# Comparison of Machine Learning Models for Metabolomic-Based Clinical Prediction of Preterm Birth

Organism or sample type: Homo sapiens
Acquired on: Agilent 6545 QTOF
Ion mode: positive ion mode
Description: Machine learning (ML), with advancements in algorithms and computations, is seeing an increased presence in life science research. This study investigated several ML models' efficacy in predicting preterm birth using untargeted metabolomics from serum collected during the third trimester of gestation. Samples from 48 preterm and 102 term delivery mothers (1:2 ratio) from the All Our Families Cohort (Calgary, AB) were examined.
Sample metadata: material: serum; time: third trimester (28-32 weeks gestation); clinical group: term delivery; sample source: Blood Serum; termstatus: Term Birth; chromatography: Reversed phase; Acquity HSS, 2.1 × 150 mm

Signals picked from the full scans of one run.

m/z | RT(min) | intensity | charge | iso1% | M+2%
234.123 | 4.66 | 1.2e3 | - | - | -
469.277 | 4.66 | 1.2e3 | 1 | 35 | -
642.393 | 4.66 | 9.9e2 | 2 | 54 | -
652.883 | 4.66 | 7.2e2 | - | - | -
719.409 | 4.66 | 2.0e3 | 1 | 55 | -
622.355 | 4.66 | 9.6e2 | - | - | -
531.801 | 4.66 | 7.1e2 | 2 | 79 | -
679.390 | 4.66 | 6.2e2 | - | - | -
491.321 | 4.66 | 5.2e2 | - | - | -
137.096 | 4.66 | 5.0e2 | - | - | -
289.071 | 4.66 | 4.8e2 | - | - | -
385.242 | 4.67 | 1.2e3 | - | - | -
661.376 | 4.67 | 5.0e2 | - | - | -
212.098 | 4.67 | 6.2e2 | - | - | -
430.229 | 4.67 | 5.7e2 | - | - | -
539.267 | 4.68 | 7.0e2 | - | - | -
400.219 | 4.68 | 6.7e2 | - | - | -
571.352 | 4.68 | 4.8e2 | - | - | -
183.063 | 4.68 | 1.0e3 | - | - | -
689.398 | 4.68 | 5.2e2 | - | - | -
559.814 | 4.68 | 4.8e2 | - | - | -
207.099 | 4.69 | 7.6e2 | - | - | -
369.198 | 4.69 | 6.6e2 | - | - | -
885.516 | 4.69 | 5.1e2 | - | - | -
286.237 | 4.70 | 2.4e3 | 1 | 20 | -
641.892 | 4.70 | 9.6e2 | - | - | -
233.114 | 4.70 | 7.0e2 | - | - | -
137.054 | 4.70 | 6.2e2 | - | - | -
279.120 | 4.70 | 4.7e2 | - | - | -
288.180 | 4.70 | 4.6e2 | - | - | -
602.388 | 4.70 | 4.4e2 | - | - | -
163.549 | 4.70 | 1.6e3 | - | - | -
671.874 | 4.70 | 7.5e2 | - | - | -
626.372 | 4.70 | 5.9e2 | - | - | -
179.068 | 4.70 | 5.1e2 | - | - | -
750.928 | 4.70 | 5.1e2 | - | - | -
217.143 | 4.71 | 2.3e3 | - | - | -
699.441 | 4.71 | 2.1e3 | 1 | 39 | -
350.225 | 4.71 | 1.5e3 | 2 | 46 | -
283.151 | 4.71 | 1.5e3 | - | - | -
261.157 | 4.71 | 1.4e3 | - | - | -
285.005 | 4.71 | 7.5e2 | - | - | -
112.533 | 4.71 | 7.2e2 | - | - | -
694.892 | 4.71 | 6.2e2 | - | - | -
784.950 | 4.71 | 6.2e2 | - | - | -
708.917 | 4.71 | 5.7e2 | - | - | -
670.881 | 4.71 | 5.6e2 | - | - | -
471.195 | 4.71 | 5.6e2 | - | - | -
428.245 | 4.71 | 5.4e2 | - | - | -
291.081 | 4.71 | 4.6e2 | - | - | -
267.120 | 4.71 | 2.5e3 | - | - | -
775.445 | 4.71 | 1.4e3 | 2 | 48 | -
719.910 | 4.71 | 1.2e3 | - | - | -
127.074 | 4.71 | 9.1e2 | - | - | -
697.425 | 4.71 | 8.4e2 | 2 | 81 | -
727.908 | 4.71 | 7.1e2 | - | - | -
283.007 | 4.71 | 7.0e2 | - | - | -
211.058 | 4.71 | 6.4e2 | - | - | -
716.410 | 4.71 | 6.0e2 | - | - | -
805.961 | 4.71 | 5.7e2 | 2 | 124 | -
843.478 | 4.71 | 5.0e2 | - | - | -
953.543 | 4.71 | 4.8e2 | 1 | 72 | -
725.406 | 4.71 | 4.5e2 | - | - | -
143.036 | 4.71 | 4.4e2 | - | - | -
728.413 | 4.72 | 1.7e3 | 2 | 66 | -
724.428 | 4.72 | 6.4e2 | - | - | -
189.051 | 4.72 | 5.8e2 | - | - | -
298.128 | 4.72 | 5.8e2 | - | - | -
679.885 | 4.72 | 5.7e2 | 2 | 96 | -
364.222 | 4.72 | 4.9e2 | - | - | -
782.943 | 4.72 | 8.5e2 | - | - | -
737.439 | 4.72 | 6.5e2 | - | - | -
103.054 | 4.73 | 1.9e3 | - | - | -
727.410 | 4.73 | 1.0e3 | - | - | -
733.423 | 4.73 | 7.7e2 | - | - | -
587.337 | 4.73 | 7.4e2 | 2 | 63 | -
564.355 | 4.73 | 7.3e2 | - | - | -
330.190 | 4.73 | 7.0e2 | - | - | -
643.372 | 4.73 | 6.1e2 | - | - | -
763.950 | 4.73 | 5.5e2 | - | - | -
916.519 | 4.73 | 5.0e2 | - | - | -
471.737 | 4.73 | 4.4e2 | 2 | 57 | -
238.180 | 4.73 | 2.3e3 | 1 | 22 | -
219.099 | 4.73 | 1.5e3 | - | - | -
783.947 | 4.73 | 1.5e3 | 2 | 81 | -
830.476 | 4.73 | 1.5e3 | - | - | -
774.943 | 4.73 | 1.4e3 | 1 | 50 | -
734.422 | 4.73 | 7.1e2 | - | - | -
861.996 | 4.73 | 5.1e2 | - | - | -
565.353 | 4.73 | 5.0e2 | - | - | -
845.490 | 4.74 | 5.9e2 | - | - | -
888.516 | 4.74 | 5.7e2 | - | - | -
790.459 | 4.74 | 5.4e2 | - | - | -
726.917 | 4.74 | 5.0e2 | - | - | -
783.444 | 4.75 | 6.8e2 | - | - | -
831.480 | 4.75 | 1.1e3 | - | - | -
216.099 | 4.75 | 7.1e2 | - | - | -
917.527 | 4.75 | 6.5e2 | 1 | 60 | -
736.442 | 4.76 | 2.8e3 | - | - | -
251.125 | 4.76 | 1.4e3 | - | - | -
